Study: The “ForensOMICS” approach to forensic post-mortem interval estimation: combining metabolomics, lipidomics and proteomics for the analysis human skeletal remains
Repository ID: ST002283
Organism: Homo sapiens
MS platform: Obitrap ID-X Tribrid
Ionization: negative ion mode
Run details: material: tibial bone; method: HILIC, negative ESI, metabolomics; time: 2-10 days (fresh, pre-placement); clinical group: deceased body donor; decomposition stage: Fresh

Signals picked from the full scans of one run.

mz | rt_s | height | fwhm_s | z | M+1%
430.926 | 662 | 4.0e4 | 66 | - | -
878.554 | 662 | 4.5e4 | 31 | - | -
434.870 | 662 | 4.4e4 | 12 | - | -
928.741 | 663 | 3.9e4 | 13 | - | -
694.669 | 664 | 4.0e4 | 5 | - | -
980.771 | 665 | 6.3e4 | 18 | - | -
794.721 | 666 | 7.8e4 | 6 | 1 | 72
820.736 | 666 | 6.9e4 | 6 | 1 | 57
927.737 | 667 | 5.8e4 | 12 | - | -
953.754 | 668 | 2.0e5 | 13 | 1 | 65
768.705 | 668 | 1.3e5 | 5 | 1 | 45
724.680 | 668 | 7.9e4 | 5 | 1 | 41
938.769 | 668 | 7.6e4 | 14 | - | -
758.677 | 668 | 4.4e4 | 5 | 1 | 44
981.772 | 668 | 4.2e4 | 15 | 1 | 49
798.716 | 669 | 4.5e4 | 6 | 1 | 56
990.799 | 670 | 8.2e4 | 25 | - | -
846.752 | 670 | 1.0e5 | 7 | 1 | 60
956.757 | 670 | 5.1e4 | 10 | - | -
822.610 | 675 | 1.3e5 | 24 | - | -
944.621 | 675 | 3.9e4 | 18 | - | -
799.592 | 676 | 5.3e4 | 20 | - | -
648.368 | 676 | 6.8e4 | 29 | - | -
483.326 | 678 | 7.5e4 | 23 | - | -
482.331 | 678 | 6.7e4 | 19 | - | -
411.268 | 678 | 5.5e4 | 22 | - | -
846.752 | 679 | 6.2e4 | 5 | - | -
492.897 | 679 | 5.7e4 | 68 | - | -
998.686 | 679 | 4.6e4 | 11 | - | -
855.558 | 679 | 4.4e4 | 20 | - | -
820.736 | 679 | 4.3e4 | 5 | 1 | 73
919.597 | 680 | 9.4e4 | 20 | 1 | 74
844.631 | 680 | 7.3e4 | 21 | 1 | 80
910.680 | 680 | 6.9e4 | 19 | - | -
823.615 | 680 | 8.5e4 | 25 | - | -
508.347 | 681 | 7.1e4 | 25 | - | -
560.347 | 681 | 5.4e4 | 61 | - | -
870.631 | 682 | 7.0e4 | 17 | - | -
997.683 | 682 | 5.6e4 | 20 | - | -
782.721 | 682 | 6.5e4 | 5 | 1 | 59
894.650 | 682 | 4.3e4 | 14 | - | -
812.732 | 683 | 4.6e4 | 5 | 1 | 55
750.695 | 687 | 4.4e4 | 5 | 1 | 56
502.857 | 687 | 5.2e4 | 86 | - | -
508.874 | 688 | 2.2e5 | 70 | - | -
438.872 | 692 | 3.9e4 | 62 | - | -
822.752 | 693 | 1.2e5 | 5 | 1 | 63
436.875 | 693 | 1.1e5 | 63 | - | -
424.909 | 696 | 6.4e4 | 117 | - | -
796.737 | 697 | 8.0e4 | 6 | 1 | 58
752.711 | 697 | 4.9e4 | 6 | 1 | 72
452.921 | 699 | 1.3e5 | 69 | 1 | 10
570.844 | 699 | 7.0e4 | 67 | - | -
504.862 | 700 | 1.2e5 | 59 | - | -
638.831 | 700 | 7.6e4 | 60 | - | -
708.823 | 700 | 5.3e4 | 21 | - | -
588.895 | 700 | 5.1e4 | 59 | - | -
442.892 | 702 | 7.2e4 | 63 | - | -
560.884 | 702 | 4.0e4 | 63 | - | -
582.878 | 703 | 1.5e5 | 59 | - | -
650.865 | 703 | 8.1e4 | 56 | - | -
498.845 | 703 | 7.5e4 | 60 | - | -
844.631 | 703 | 5.4e4 | 19 | - | -
510.879 | 703 | 5.7e4 | 59 | - | -
706.818 | 703 | 5.5e4 | 60 | - | -
780.823 | 703 | 5.1e4 | 21 | - | -
369.239 | 704 | 2.0e5 | 55 | - | -
822.610 | 704 | 8.3e4 | 17 | - | -
867.630 | 704 | 2.3e5 | 15 | - | -
869.630 | 704 | 1.5e5 | 13 | 1 | 50
909.677 | 704 | 1.1e5 | 13 | - | -
394.261 | 704 | 9.3e4 | 23 | 1 | 28
911.677 | 704 | 7.1e4 | 14 | 1 | 69
919.597 | 704 | 6.2e4 | 14 | - | -
827.583 | 705 | 7.5e4 | 11 | - | -
826.586 | 705 | 7.4e4 | 16 | - | -
644.848 | 706 | 1.5e5 | 58 | - | -
712.836 | 706 | 8.0e4 | 58 | - | -
482.331 | 706 | 6.4e4 | 18 | - | -
640.836 | 706 | 6.1e4 | 23 | - | -
702.807 | 706 | 4.7e4 | 46 | - | -
572.849 | 706 | 9.8e4 | 49 | - | -
718.853 | 706 | 5.4e4 | 20 | - | -
979.758 | 706 | 4.4e4 | 14 | - | -
894.649 | 707 | 5.8e4 | 14 | - | -
848.767 | 707 | 5.0e4 | 6 | 1 | 68
370.242 | 707 | 4.5e4 | 24 | - | -
481.329 | 707 | 2.0e5 | 16 | - | -
566.832 | 708 | 7.7e4 | 58 | - | -
576.861 | 709 | 2.1e5 | 67 | - | -
868.633 | 709 | 1.4e5 | 15 | - | -
910.679 | 709 | 7.7e4 | 15 | - | -
520.908 | 709 | 7.7e4 | 62 | - | -
977.757 | 709 | 7.2e4 | 11 | 1 | 70
506.859 | 709 | 4.1e4 | 49 | - | -
825.584 | 709 | 1.1e5 | 13 | - | -
945.644 | 709 | 7.2e4 | 10 | 1 | 54
634.820 | 709 | 6.4e4 | 53 | - | -
726.384 | 709 | 4.9e4 | 19 | - | -
895.652 | 709 | 4.1e4 | 12 | - | -
606.321 | 709 | 4.0e4 | 23 | 1 | 52
903.598 | 709 | 3.9e4 | 13 | 1 | 80
559.344 | 710 | 1.5e5 | 68 | - | -
483.326 | 710 | 8.0e4 | 15 | - | -
374.905 | 710 | 7.6e4 | 63 | - | -
439.282 | 710 | 6.9e4 | 16 | - | -
514.891 | 710 | 2.3e5 | 69 | 1 | 13
562.820 | 710 | 4.4e4 | 44 | - | -
578.866 | 710 | 4.1e4 | 19 | - | -
384.933 | 724 | 1.5e5 | 95 | - | -
780.742 | 725 | 4.4e4 | 5 | 1 | 70
576.861 | 727 | 1.9e5 | 18 | - | -
430.858 | 727 | 7.9e4 | 19 | - | -
494.833 | 727 | 4.3e4 | 17 | - | -
510.879 | 728 | 6.0e4 | 17 | - | -
706.818 | 729 | 5.8e4 | 16 | - | -
582.878 | 730 | 1.6e5 | 18 | - | -
873.607 | 730 | 6.1e4 | 16 | - | -
560.884 | 730 | 3.9e4 | 17 | 1 | 24
559.344 | 730 | 1.3e5 | 17 | - | -
412.121 | 730 | 7.0e4 | 19 | - | -
831.560 | 730 | 3.9e4 | 17 | - | -
570.844 | 731 | 7.0e4 | 18 | - | -
458.860 | 731 | 4.0e4 | 110 | - | -
368.888 | 731 | 1.6e5 | 20 | - | -
370.885 | 731 | 4.9e4 | 21 | - | -
578.866 | 731 | 4.6e4 | 16 | - | -
726.384 | 731 | 4.3e4 | 17 | - | -
438.872 | 732 | 4.3e4 | 19 | - | -
436.875 | 733 | 1.3e5 | 18 | - | -
638.831 | 733 | 7.4e4 | 16 | - | -
634.820 | 733 | 7.2e4 | 16 | - | -
708.824 | 733 | 4.9e4 | 15 | - | -
894.649 | 734 | 4.8e4 | 14 | - | -
492.896 | 734 | 4.8e4 | 19 | - | -
796.594 | 734 | 8.6e4 | 13 | - | -
911.677 | 734 | 7.8e4 | 14 | 1 | 53
797.591 | 734 | 7.3e4 | 14 | 1 | 43
826.586 | 734 | 7.0e4 | 14 | - | -
977.757 | 734 | 6.1e4 | 14 | 1 | 86
517.298 | 734 | 6.0e4 | 16 | 1 | 36
588.895 | 734 | 5.6e4 | 16 | - | -
754.547 | 734 | 4.4e4 | 11 | - | -
895.653 | 734 | 4.4e4 | 10 | - | -
755.544 | 734 | 4.4e4 | 14 | 1 | 51
874.612 | 734 | 4.2e4 | 14 | - | -
504.862 | 735 | 1.3e5 | 18 | 1 | 11
442.892 | 735 | 7.6e4 | 18 | - | -
566.832 | 735 | 7.4e4 | 16 | - | -
648.368 | 735 | 5.4e4 | 16 | 1 | 55
702.807 | 735 | 5.4e4 | 15 | - | -
718.853 | 735 | 5.3e4 | 15 | - | -
520.908 | 736 | 9.0e4 | 17 | - | -
712.836 | 736 | 8.9e4 | 16 | 1 | 17
394.261 | 736 | 7.3e4 | 16 | 1 | 23
945.645 | 736 | 6.4e4 | 13 | 1 | 59
530.368 | 736 | 4.8e4 | 16 | 1 | 46
997.683 | 736 | 4.5e4 | 16 | - | -
867.630 | 736 | 2.2e5 | 14 | 1 | 72
481.329 | 736 | 1.8e5 | 14 | 1 | 37
795.592 | 736 | 1.1e5 | 15 | - | -
825.584 | 736 | 1.1e5 | 14 | - | -
439.282 | 736 | 8.5e4 | 11 | 1 | 36
909.677 | 737 | 1.3e5 | 14 | 1 | 62
572.849 | 737 | 1.0e5 | 16 | - | -
508.347 | 737 | 7.8e4 | 14 | 1 | 28
753.545 | 737 | 6.2e4 | 15 | - | -
560.347 | 737 | 5.4e4 | 17 | - | -
411.268 | 737 | 4.6e4 | 15 | 1 | 26
568.833 | 737 | 4.1e4 | 17 | - | -
374.905 | 737 | 8.7e4 | 18 | - | -
640.836 | 737 | 7.5e4 | 16 | 1 | 22
827.583 | 737 | 5.6e4 | 14 | - | -
506.860 | 737 | 4.1e4 | 18 | - | -
644.848 | 738 | 1.2e5 | 16 | 1 | 15
650.865 | 738 | 9.1e4 | 16 | - | -
498.845 | 738 | 8.0e4 | 18 | - | -
780.823 | 738 | 5.5e4 | 15 | - | -
901.746 | 745 | 5.7e4 | 5 | 1 | 57
927.762 | 745 | 4.5e4 | 5 | 1 | 65
508.874 | 753 | 2.1e5 | 19 | - | -
436.875 | 753 | 1.6e5 | 18 | - | -
374.905 | 753 | 8.1e4 | 19 | - | -
502.857 | 753 | 4.6e4 | 20 | - | -
831.654 | 753 | 4.7e4 | 7 | 1 | 62
997.683 | 753 | 4.1e4 | 7 | 1 | 72
412.121 | 754 | 6.8e4 | 20 | - | -
712.836 | 754 | 8.1e4 | 17 | - | -
430.858 | 754 | 6.8e4 | 19 | - | -
438.872 | 754 | 4.7e4 | 18 | - | -
492.897 | 756 | 4.7e4 | 19 | - | -
498.845 | 757 | 8.2e4 | 18 | - | -
452.921 | 758 | 1.4e5 | 20 | 1 | 12
588.895 | 758 | 6.3e4 | 17 | - | -
582.878 | 760 | 1.5e5 | 18 | - | -
424.909 | 760 | 5.3e4 | 22 | - | -
370.242 | 760 | 4.6e4 | 16 | - | -
570.843 | 761 | 6.9e4 | 19 | - | -
384.933 | 761 | 1.7e5 | 20 | 1 | 9
764.576 | 761 | 1.4e5 | 18 | 1 | 45
